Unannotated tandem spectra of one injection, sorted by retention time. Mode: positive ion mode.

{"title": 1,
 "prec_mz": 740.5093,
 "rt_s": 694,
 "mass_to_charge": [117.097,175.138,389.254,402.261,409.270,431.282,433.280,438.291,447.293,460.304,467.313,489.325,496.332,518.346,679.462,723.487,737.499,740.511],
 "h": [4,3,4,4,4,4,4,4,4,4,4,4,4,3,3,4,5,100]}

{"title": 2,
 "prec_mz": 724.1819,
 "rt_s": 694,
 "mass_to_charge": [117.097,175.138,389.253,409.269,438.292,447.295,467.312,496.333,505.338,563.378,621.422,679.462,706.154,706.487,720.828,721.162,721.496,721.830],
 "h": [19,18,17,22,27,24,20,21,21,17,18,21,30,37,68,100,77,33]}

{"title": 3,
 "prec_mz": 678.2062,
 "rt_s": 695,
 "mass_to_charge": [99.087,115.082,117.099,133.092,469.301,475.310,504.327,505.320,533.353,540.357,555.358,577.370,621.409,665.433,674.953,675.457,675.946,678.205],
 "h": [3,3,3,3,3,3,4,3,3,3,3,3,3,3,3,4,4,100]}

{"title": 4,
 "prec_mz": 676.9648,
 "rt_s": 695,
 "mass_to_charge": [117.097,175.137,381.240,389.251,439.783,446.288,467.311,475.307,496.834,505.329,534.341,540.356,569.375,656.448,674.451,674.703,675.203,675.456],
 "h": [97,76,59,58,58,76,56,81,60,60,65,62,68,64,76,91,60,100]}

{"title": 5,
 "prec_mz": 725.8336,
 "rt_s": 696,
 "mass_to_charge": [117.097,380.248,389.254,409.270,438.290,438.793,447.295,467.312,496.330,496.835,505.334,525.351,563.379,621.418,679.458,706.154,706.487,725.833],
 "h": [5,5,5,7,10,4,7,8,8,4,6,5,5,5,6,6,7,100]}

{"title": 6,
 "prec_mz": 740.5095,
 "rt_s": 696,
 "mass_to_charge": [117.097,402.261,409.270,431.283,438.291,447.293,460.302,467.311,489.324,496.330,518.346,525.352,621.416,665.445,679.460,723.488,737.499,740.509],
 "h": [4,3,4,4,4,4,4,4,5,3,4,3,3,3,3,3,4,100]}

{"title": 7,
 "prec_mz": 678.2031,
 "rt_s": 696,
 "mass_to_charge": [99.087,117.096,133.094,175.138,424.269,431.281,438.293,467.310,467.808,496.329,525.352,533.355,554.371,665.437,675.455,675.956,676.456,678.205],
 "h": [3,4,5,6,4,5,3,4,4,5,3,4,4,5,4,4,3,100]}

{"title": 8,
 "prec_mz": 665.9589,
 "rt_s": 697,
 "mass_to_charge": [87.052,117.097,133.092,158.968,226.955,388.240,389.248,453.285,468.297,475.307,490.310,504.331,540.360,562.367,663.446,663.693,663.943,664.195],
 "h": [51,44,57,48,80,49,42,43,39,43,39,46,40,40,82,100,89,53]}

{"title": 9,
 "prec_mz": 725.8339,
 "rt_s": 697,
 "mass_to_charge": [117.097,380.248,389.253,409.269,438.289,438.793,447.295,467.311,467.812,496.333,496.834,505.335,525.353,554.372,563.378,621.420,679.461,725.834],
 "h": [5,5,6,7,8,5,7,8,4,7,4,5,6,4,5,5,7,100]}

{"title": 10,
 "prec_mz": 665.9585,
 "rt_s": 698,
 "mass_to_charge": [87.051,117.097,158.970,175.139,226.955,373.244,475.306,497.324,504.330,525.347,526.346,533.345,554.374,606.395,621.414,663.442,663.689,663.939],
 "h": [62,55,49,56,92,39,51,38,43,52,37,42,38,42,46,100,70,62]}

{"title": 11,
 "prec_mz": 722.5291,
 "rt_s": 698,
 "mass_to_charge": [117.097,175.138,380.250,389.254,409.270,438.290,447.295,467.311,467.813,496.332,505.336,525.354,525.854,554.374,563.378,621.418,679.460,720.828],
 "h": [55,46,59,65,85,100,81,92,48,89,61,61,43,49,56,64,79,48]}

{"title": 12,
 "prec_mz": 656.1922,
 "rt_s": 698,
 "mass_to_charge": [117.095,388.252,417.270,439.285,453.295,453.802,467.307,475.308,490.321,497.331,504.330,511.332,519.335,569.377,652.687,652.933,653.190,656.191],
 "h": [3,3,3,3,4,3,4,3,4,3,3,4,3,4,7,4,4,100]}

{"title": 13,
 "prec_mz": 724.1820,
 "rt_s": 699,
 "mass_to_charge": [117.097,175.139,380.249,389.254,409.270,438.291,438.793,447.295,467.312,467.814,496.332,496.834,505.338,525.353,554.376,563.377,621.420,679.462],
 "h": [75,51,62,74,86,100,48,90,97,42,95,51,78,70,47,77,83,90]}

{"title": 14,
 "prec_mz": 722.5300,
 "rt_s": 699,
 "mass_to_charge": [117.097,175.139,380.249,389.253,409.270,438.290,438.791,447.295,467.311,467.813,496.332,496.835,505.338,525.353,554.373,563.376,621.421,679.461],
 "h": [44,41,57,65,91,100,46,89,97,49,89,50,70,77,49,54,72,78]}

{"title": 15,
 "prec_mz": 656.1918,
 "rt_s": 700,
 "mass_to_charge": [133.092,395.255,410.262,417.270,424.280,439.283,447.292,453.296,482.316,519.335,533.351,540.359,554.374,584.390,652.689,652.942,653.200,656.192],
 "h": [3,3,3,3,4,3,3,5,4,3,3,3,3,2,4,4,3,100]}

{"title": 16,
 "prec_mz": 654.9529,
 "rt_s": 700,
 "mass_to_charge": [117.097,402.265,410.259,424.274,453.290,460.300,482.316,511.336,518.343,540.356,540.856,562.374,621.414,651.770,652.439,652.686,652.937,653.440],
 "h": [30,31,38,34,36,31,30,55,33,28,32,31,29,30,100,65,48,38]}

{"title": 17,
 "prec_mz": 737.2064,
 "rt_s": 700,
 "mass_to_charge": [117.097,175.139,402.263,409.271,431.282,433.282,438.290,447.296,460.303,467.310,489.324,496.332,505.336,518.345,547.365,621.421,679.459,723.488],
 "h": [66,65,64,78,93,58,100,59,79,70,86,66,66,69,67,63,57,63]}

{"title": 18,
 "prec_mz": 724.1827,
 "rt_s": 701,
 "mass_to_charge": [117.097,175.138,380.249,389.254,409.270,438.291,438.794,447.296,467.312,467.814,496.332,496.834,505.337,525.356,554.373,563.379,621.421,679.462],
 "h": [60,46,66,72,86,100,42,95,93,38,82,47,74,61,49,68,68,87]}

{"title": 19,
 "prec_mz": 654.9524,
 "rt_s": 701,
 "mass_to_charge": [117.097,380.245,409.266,424.277,453.297,489.326,496.327,496.834,518.344,554.377,569.382,577.376,598.900,599.398,651.432,652.438,652.696,652.935],
 "h": [82,58,53,55,57,77,56,66,67,53,54,60,56,56,58,76,100,62]}

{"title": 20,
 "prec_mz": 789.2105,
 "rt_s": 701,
 "mass_to_charge": [117.097,157.129,175.137,409.270,438.293,446.289,447.295,467.312,475.308,496.332,504.327,533.352,563.381,621.419,740.178,740.511,740.848,789.208],
 "h": [4,3,4,3,4,4,4,4,4,4,4,4,3,3,4,5,4,100]}

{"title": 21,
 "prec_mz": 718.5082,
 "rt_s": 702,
 "mass_to_charge": [117.097,175.138,233.179,380.250,389.256,409.272,438.293,447.296,467.314,496.333,505.336,525.351,554.374,563.378,621.422,679.463,714.979,715.232],
 "h": [94,68,40,53,74,85,84,100,90,80,93,55,45,74,74,90,57,45]}

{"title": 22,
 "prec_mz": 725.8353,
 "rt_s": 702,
 "mass_to_charge": [117.097,380.250,389.254,409.270,438.292,438.791,447.295,467.312,467.814,496.332,496.835,505.336,525.354,554.373,563.379,621.419,679.461,725.835],
 "h": [4,4,5,6,7,3,5,7,3,6,3,5,5,3,4,5,6,100]}

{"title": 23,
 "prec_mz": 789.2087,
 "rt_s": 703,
 "mass_to_charge": [117.096,388.248,409.272,438.293,446.290,467.310,475.310,496.333,504.333,505.336,533.348,562.371,621.418,679.463,725.500,740.176,740.510,789.208],
 "h": [3,4,3,4,4,4,4,3,5,3,4,3,4,3,3,4,5,100]}

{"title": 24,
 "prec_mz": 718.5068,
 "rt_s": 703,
 "mass_to_charge": [117.097,175.138,186.129,380.250,389.255,409.270,438.292,447.295,467.313,496.333,505.336,525.354,554.375,563.378,621.420,679.464,714.978,715.230],
 "h": [80,61,48,54,65,69,91,100,97,73,75,58,43,81,74,65,53,40]}

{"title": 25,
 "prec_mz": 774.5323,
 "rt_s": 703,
 "mass_to_charge": [117.096,395.255,419.263,424.276,438.292,447.294,453.295,467.310,482.317,482.816,496.332,511.336,525.355,540.358,725.500,725.836,726.165,774.534],
 "h": [5,5,4,5,5,3,5,4,4,4,3,4,4,4,11,14,7,100]}

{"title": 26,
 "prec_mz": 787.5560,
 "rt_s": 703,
 "mass_to_charge": [115.082,117.097,157.128,175.137,233.180,388.246,389.253,409.269,417.268,438.293,446.286,447.292,467.313,475.309,475.811,533.349,695.458,740.505],
 "h": [57,100,77,68,56,59,57,52,56,60,55,58,59,73,52,67,62,82]}

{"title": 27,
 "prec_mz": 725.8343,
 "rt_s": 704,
 "mass_to_charge": [117.097,380.249,389.253,409.270,438.290,438.792,447.295,467.311,467.813,496.332,496.834,505.336,525.353,554.374,563.378,621.420,679.461,725.834],
 "h": [4,5,4,6,7,3,6,7,3,6,3,4,4,4,4,5,6,100]}

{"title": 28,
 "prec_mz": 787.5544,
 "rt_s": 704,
 "mass_to_charge": [117.097,175.138,409.269,417.771,438.288,446.286,447.293,467.313,475.310,496.333,504.331,533.350,621.418,679.462,737.502,740.513,753.498,786.019],
 "h": [90,96,74,82,99,98,78,99,76,77,100,100,76,86,89,77,80,85]}

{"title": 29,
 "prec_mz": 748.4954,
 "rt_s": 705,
 "mass_to_charge": [175.137,226.955,703.472,725.500,725.834,726.168,726.505,726.838,727.174,744.502,744.845,745.180,745.516,745.849,746.181,746.513],
 "h": [2,2,2,90,100,67,33,16,5,2,31,43,26,16,5,3]}

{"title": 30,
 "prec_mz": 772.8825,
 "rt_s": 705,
 "mass_to_charge": [117.097,175.138,409.270,424.275,438.291,453.294,467.312,482.318,511.337,540.359,679.460,725.498,725.832,726.165,726.500,737.501,767.510,769.860],
 "h": [47,34,33,40,38,37,44,50,43,34,35,100,99,59,36,34,35,35]}

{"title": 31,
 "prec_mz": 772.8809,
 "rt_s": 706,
 "mass_to_charge": [117.096,175.139,395.254,409.269,424.274,438.291,447.297,453.297,482.318,496.333,540.357,563.380,621.420,725.502,725.838,726.169,767.514,769.534],
 "h": [36,42,37,38,39,38,37,52,37,36,42,37,34,81,100,62,39,34]}

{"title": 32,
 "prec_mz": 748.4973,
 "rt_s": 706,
 "mass_to_charge": [703.472,703.976,725.501,725.834,726.169,726.505,726.837,727.175,744.507,744.847,745.180,745.517,745.850,746.181,746.517],
 "h": [2,2,93,100,77,38,14,5,3,46,66,42,27,10,5]}

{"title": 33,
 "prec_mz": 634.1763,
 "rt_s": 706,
 "mass_to_charge": [117.097,158.971,175.137,226.955,409.271,424.274,453.801,467.313,491.320,511.352,518.348,583.397,621.422,630.677,631.173,631.404,632.406,634.179],
 "h": [5,13,4,28,4,5,4,4,4,4,3,4,3,6,4,16,7,100]}

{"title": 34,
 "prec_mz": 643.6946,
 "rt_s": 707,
 "mass_to_charge": [367.222,380.247,395.252,403.253,409.275,431.282,432.273,438.288,467.316,496.328,547.369,554.371,583.400,605.413,640.413,640.911,641.419,641.935],
 "h": [30,34,31,34,28,34,28,38,27,48,27,41,31,27,100,64,62,29]}

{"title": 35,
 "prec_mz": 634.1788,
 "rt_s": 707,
 "mass_to_charge": [133.092,157.130,158.969,226.956,380.245,438.289,447.287,453.295,475.304,489.319,490.317,554.376,630.682,630.919,631.168,631.404,632.405,634.178],
 "h": [3,3,11,20,3,3,3,2,3,4,4,4,3,5,3,11,4,100]}

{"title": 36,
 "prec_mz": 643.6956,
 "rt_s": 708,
 "mass_to_charge": [389.251,425.262,431.282,438.794,447.304,454.286,467.312,496.331,525.860,547.357,555.364,621.418,628.401,640.409,640.912,641.419,641.681,641.928],
 "h": [22,24,22,23,23,23,29,38,23,22,23,22,28,85,100,71,23,35]}

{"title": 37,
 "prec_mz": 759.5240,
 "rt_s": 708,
 "mass_to_charge": [117.097,402.263,409.270,431.283,438.293,447.296,460.304,467.309,489.322,496.335,518.347,621.420,737.504,740.179,740.510,740.838,756.500,759.523],
 "h": [5,6,7,5,6,5,8,8,6,7,7,5,5,9,11,6,7,100]}

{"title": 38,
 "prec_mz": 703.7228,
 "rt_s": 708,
 "mass_to_charge": [87.050,117.097,133.093,157.107,226.954,409.269,417.266,447.297,467.312,468.306,497.324,505.330,548.354,563.372,700.216,700.467,701.469,703.721],
 "h": [5,7,6,5,16,6,5,6,6,7,5,5,5,5,10,6,5,100]}

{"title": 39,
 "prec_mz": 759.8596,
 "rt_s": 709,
 "mass_to_charge": [117.096,186.129,380.251,409.270,431.282,438.292,447.297,460.306,467.310,489.321,496.331,505.337,518.343,723.488,740.179,740.508,756.997,759.858],
 "h": [6,4,4,5,6,7,6,5,6,5,5,4,5,4,6,7,4,100]}

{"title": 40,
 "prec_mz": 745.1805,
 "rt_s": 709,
 "mass_to_charge": [409.270,438.293,447.295,467.310,496.335,505.339,525.354,525.855,554.378,725.500,725.835,726.170,726.506,726.840,737.505,741.513,741.850,745.182],
 "h": [7,8,7,8,8,7,8,5,6,60,65,37,17,6,7,11,6,100]}

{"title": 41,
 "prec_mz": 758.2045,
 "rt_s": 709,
 "mass_to_charge": [117.098,402.262,409.270,431.284,438.289,460.305,467.316,489.322,496.332,621.428,679.466,737.499,740.178,740.514,754.851,755.185,755.525,756.494],
 "h": [56,57,52,58,66,47,48,52,57,46,45,50,52,60,91,100,64,60]}

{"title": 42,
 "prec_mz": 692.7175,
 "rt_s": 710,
 "mass_to_charge": [87.051,117.096,133.091,403.256,410.260,446.286,453.300,475.311,482.321,483.310,497.321,525.356,548.357,577.375,689.205,689.460,689.720,692.717],
 "h": [6,9,5,5,6,6,5,5,5,5,6,5,5,5,9,14,6,100]}

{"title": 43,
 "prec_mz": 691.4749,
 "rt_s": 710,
 "mass_to_charge": [117.097,175.138,226.956,409.269,417.266,439.282,446.295,467.306,504.333,525.351,526.341,548.351,688.458,688.963,689.213,689.458,689.710,689.971],
 "h": [43,39,29,32,28,30,25,32,28,27,28,26,25,87,89,100,53,30]}

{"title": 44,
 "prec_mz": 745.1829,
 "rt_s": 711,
 "mass_to_charge": [380.250,389.253,409.270,438.293,447.294,467.315,496.334,496.835,505.339,525.356,621.420,725.501,725.836,726.171,726.506,737.505,741.513,745.184],
 "h": [6,6,8,8,6,8,8,5,6,6,5,37,38,22,10,6,6,100]}

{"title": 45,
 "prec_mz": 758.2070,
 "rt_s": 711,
 "mass_to_charge": [117.097,175.140,373.242,402.262,409.272,431.283,438.291,447.295,460.307,467.310,489.328,496.332,547.370,563.378,679.462,755.189,755.522,756.501],
 "h": [88,57,58,70,67,71,77,66,85,65,62,62,78,63,63,100,73,76]}

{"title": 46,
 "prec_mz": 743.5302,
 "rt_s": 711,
 "mass_to_charge": [117.097,409.269,438.291,447.296,467.313,496.337,505.339,525.355,621.418,725.504,725.836,726.172,737.505,740.176,740.510,740.847,741.180,741.515],
 "h": [7,7,7,8,10,8,8,9,7,30,30,14,8,67,100,57,32,15]}

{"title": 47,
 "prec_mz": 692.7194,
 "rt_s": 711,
 "mass_to_charge": [117.096,157.127,409.274,431.280,438.294,447.290,453.293,467.308,490.314,525.355,540.365,555.363,612.418,621.420,689.216,689.451,689.979,692.719],
 "h": [5,4,5,5,5,4,4,4,4,4,4,4,5,5,4,11,5,100]}

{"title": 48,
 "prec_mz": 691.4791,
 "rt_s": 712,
 "mass_to_charge": [117.098,175.140,226.955,233.180,417.268,439.283,447.297,453.298,461.295,483.312,525.353,526.346,670.952,678.460,679.462,688.964,689.218,689.455],
 "h": [35,37,41,32,33,34,43,33,35,41,32,39,38,32,42,76,91,100]}

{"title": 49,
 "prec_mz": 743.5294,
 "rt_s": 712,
 "mass_to_charge": [380.250,409.271,438.291,447.295,467.312,496.337,505.337,563.375,621.419,679.460,725.498,725.834,726.169,737.501,740.176,740.510,740.845,741.181],
 "h": [12,19,18,13,19,18,15,13,14,14,36,37,19,15,63,100,57,28]}

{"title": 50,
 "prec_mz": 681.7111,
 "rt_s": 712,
 "mass_to_charge": [117.097,417.262,446.288,475.311,482.320,497.321,504.327,511.338,562.373,584.387,667.424,678.200,678.408,678.453,678.703,678.957,679.435,681.709],
 "h": [6,4,6,5,4,5,4,4,4,5,5,10,6,11,5,6,5,100]}

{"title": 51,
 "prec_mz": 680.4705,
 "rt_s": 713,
 "mass_to_charge": [99.087,117.098,381.239,395.259,417.267,431.280,446.288,482.316,548.356,555.368,562.372,584.388,667.197,677.412,677.954,678.207,678.454,678.701],
 "h": [14,19,14,15,21,14,22,13,15,18,13,13,16,100,46,65,69,29]}

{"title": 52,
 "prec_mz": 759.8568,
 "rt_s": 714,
 "mass_to_charge": [117.097,389.253,402.263,409.270,431.282,433.278,438.292,447.293,460.304,467.310,489.326,496.333,505.338,518.347,525.349,547.365,737.505,759.857],
 "h": [5,3,4,4,4,3,5,4,5,5,5,3,3,4,3,3,3,100]}

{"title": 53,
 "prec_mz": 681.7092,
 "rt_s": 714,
 "mass_to_charge": [117.097,133.092,388.246,395.261,417.269,419.265,431.281,446.287,504.332,533.355,562.370,678.205,678.404,678.455,678.713,679.409,679.460,681.708],
 "h": [4,4,3,3,3,3,4,3,4,3,4,9,4,3,5,3,4,100]}

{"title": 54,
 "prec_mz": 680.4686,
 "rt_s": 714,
 "mass_to_charge": [117.098,417.267,438.298,439.278,447.299,468.310,496.329,497.322,504.331,548.359,613.405,621.408,677.409,677.952,678.205,678.416,678.451,678.714],
 "h": [25,19,18,18,17,17,20,21,29,18,17,19,100,52,60,65,68,28]}

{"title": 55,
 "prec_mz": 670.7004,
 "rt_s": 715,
 "mass_to_charge": [87.050,117.097,175.138,226.956,405.246,424.280,431.281,446.288,453.295,475.306,504.327,584.386,656.184,667.200,667.448,667.701,667.787,670.702],
 "h": [4,4,4,4,4,6,5,6,6,6,4,4,5,16,22,11,4,100]}

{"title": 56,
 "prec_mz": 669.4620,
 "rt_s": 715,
 "mass_to_charge": [117.097,158.969,226.955,417.267,432.270,439.283,526.346,563.363,621.424,655.942,666.772,666.947,667.123,667.200,667.449,667.700,667.784,667.949],
 "h": [14,34,42,12,17,14,14,12,13,12,13,61,25,98,100,28,21,27]}

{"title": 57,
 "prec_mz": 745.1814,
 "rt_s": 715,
 "mass_to_charge": [380.249,389.253,409.269,438.291,438.792,447.294,467.311,467.812,496.332,505.336,525.353,563.378,621.419,679.464,725.498,725.833,737.504,745.182],
 "h": [5,5,7,8,4,6,9,5,8,6,7,4,4,6,5,5,6,100]}

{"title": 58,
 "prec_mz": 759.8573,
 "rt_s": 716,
 "mass_to_charge": [117.097,380.251,402.262,409.268,431.283,433.280,438.291,447.293,460.303,467.312,489.323,491.320,496.333,518.348,525.355,547.362,737.502,759.858],
 "h": [3,3,3,4,5,3,4,4,4,4,4,3,4,3,3,3,4,100]}

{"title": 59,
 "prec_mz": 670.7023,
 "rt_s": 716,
 "mass_to_charge": [133.091,175.134,439.282,490.317,511.343,511.841,526.346,533.348,540.362,555.361,562.372,584.387,656.445,667.200,667.445,667.697,667.950,670.702],
 "h": [3,3,5,4,4,3,3,4,3,3,3,3,4,12,12,10,3,100]}

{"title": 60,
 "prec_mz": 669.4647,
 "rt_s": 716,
 "mass_to_charge": [87.051,177.118,226.957,389.254,395.756,446.290,482.318,482.824,540.354,562.365,569.378,666.945,667.110,667.199,667.450,667.703,667.782,667.943],
 "h": [16,14,39,14,15,19,21,14,14,14,18,57,18,100,78,61,16,23]}

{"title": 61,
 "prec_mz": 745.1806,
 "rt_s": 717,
 "mass_to_charge": [117.097,380.249,389.253,409.269,438.291,447.293,467.310,467.812,496.332,496.833,505.335,525.353,554.373,563.376,621.418,679.461,737.502,745.180],
 "h": [4,6,4,8,7,5,8,5,6,4,5,6,4,4,4,5,6,100]}

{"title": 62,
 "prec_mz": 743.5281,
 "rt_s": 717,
 "mass_to_charge": [117.097,175.138,380.248,389.253,409.269,438.291,447.294,467.310,496.331,496.833,505.335,525.351,554.371,563.377,621.418,679.461,737.502,740.502],
 "h": [63,51,52,63,84,100,76,93,71,45,64,71,66,61,65,73,82,86]}

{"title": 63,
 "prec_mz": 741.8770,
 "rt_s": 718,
 "mass_to_charge": [117.097,380.249,389.253,409.271,438.289,438.791,447.294,467.310,467.813,496.331,505.335,525.352,554.372,563.377,583.395,621.417,679.459,737.502],
 "h": [48,52,49,76,100,40,63,93,48,84,51,73,49,43,38,50,60,72]}

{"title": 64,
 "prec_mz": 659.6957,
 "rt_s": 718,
 "mass_to_charge": [133.092,226.957,395.257,424.278,475.304,482.311,497.327,504.336,504.828,555.359,577.376,655.936,656.191,656.442,656.687,656.941,657.196,659.695],
 "h": [4,5,4,3,4,3,4,3,3,3,3,5,28,20,11,6,3,100]}

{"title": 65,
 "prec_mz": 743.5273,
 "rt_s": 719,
 "mass_to_charge": [117.096,175.137,380.248,389.252,409.269,438.289,447.295,467.311,496.330,496.835,505.334,525.350,554.372,563.376,621.417,679.459,737.502,740.502],
 "h": [58,63,70,74,93,97,91,99,93,54,79,78,58,65,79,90,100,63]}

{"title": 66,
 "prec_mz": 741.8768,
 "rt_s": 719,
 "mass_to_charge": [117.097,380.247,389.254,409.268,438.290,447.294,467.310,467.813,496.330,496.832,505.336,525.353,525.852,554.374,563.376,621.417,679.461,737.500],
 "h": [47,60,54,82,100,58,99,44,83,38,54,58,38,46,52,58,62,66]}

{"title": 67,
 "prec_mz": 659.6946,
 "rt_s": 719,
 "mass_to_charge": [389.253,395.256,417.266,439.279,467.313,468.303,496.329,511.334,540.349,555.367,569.378,598.406,656.190,656.436,656.686,656.953,657.194,659.694],
 "h": [3,4,4,5,5,5,3,3,4,3,4,5,13,12,9,4,4,100]}

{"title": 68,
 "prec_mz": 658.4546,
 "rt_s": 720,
 "mass_to_charge": [158.968,388.247,395.252,419.264,438.285,453.293,468.304,475.309,482.314,505.332,525.358,554.373,577.370,655.936,656.191,656.443,656.688,656.942],
 "h": [18,14,22,15,15,13,14,15,14,14,15,13,14,71,100,70,77,34]}

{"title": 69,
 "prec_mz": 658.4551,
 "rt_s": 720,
 "mass_to_charge": [117.097,226.955,371.244,439.278,446.289,453.301,475.308,482.319,489.320,504.333,533.349,555.358,651.434,655.940,656.188,656.443,656.695,656.936],
 "h": [12,15,13,26,16,16,21,17,11,17,20,15,11,53,100,60,43,12]}

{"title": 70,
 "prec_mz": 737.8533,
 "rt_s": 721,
 "mass_to_charge": [117.097,157.128,175.138,186.128,233.178,380.249,389.253,409.269,438.290,447.293,467.311,496.331,505.336,525.352,554.372,563.378,621.416,679.459],
 "h": [97,46,77,42,44,54,57,96,92,89,100,94,87,66,69,66,65,63]}

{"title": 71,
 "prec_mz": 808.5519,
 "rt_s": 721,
 "mass_to_charge": [99.087,117.096,446.291,447.290,453.297,467.311,475.310,504.334,505.331,525.352,533.349,562.369,679.464,737.497,759.523,759.862,760.190,808.553],
 "h": [4,4,4,4,3,4,4,4,4,3,5,4,3,3,6,6,4,100]}

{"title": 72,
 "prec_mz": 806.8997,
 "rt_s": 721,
 "mass_to_charge": [117.096,157.129,175.137,186.129,409.265,447.290,467.315,475.310,504.333,533.350,533.851,679.461,745.189,759.521,759.852,760.197,795.542,804.214],
 "h": [77,48,42,42,48,42,50,72,92,44,50,47,45,100,61,43,44,43]}

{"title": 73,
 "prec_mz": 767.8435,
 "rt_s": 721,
 "mass_to_charge": [175.138,226.954,419.263,728.990,729.496,744.845,745.181,745.514,745.851,746.182,746.521,763.846,764.188,764.526,764.858,765.196,765.514,765.757],
 "h": [3,5,3,3,3,100,99,71,36,12,6,4,25,25,27,14,7,3]}

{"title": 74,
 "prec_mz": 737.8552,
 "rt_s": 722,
 "mass_to_charge": [117.097,157.128,175.138,186.128,233.178,380.251,389.254,409.270,438.290,447.294,467.311,496.334,505.337,525.353,554.375,563.378,621.420,679.461],
 "h": [82,40,67,38,48,55,63,71,69,83,91,100,85,61,46,61,65,70]}

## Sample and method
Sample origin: Mus musculus
Mass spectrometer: impact
Study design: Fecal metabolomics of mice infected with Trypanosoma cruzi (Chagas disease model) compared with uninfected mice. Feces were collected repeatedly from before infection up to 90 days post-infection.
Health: Chagas disease (infected)
Time: day 3 post-infection
Latitude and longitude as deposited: 32.84 N, 117.26 W
Extract: 50% methanol
Infection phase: post
Treatment: Trypanosoma cruzi infection (CL+Luc)
Material: feces
Method: LC-MS C18 positive ESI, maXis Impact
Accession: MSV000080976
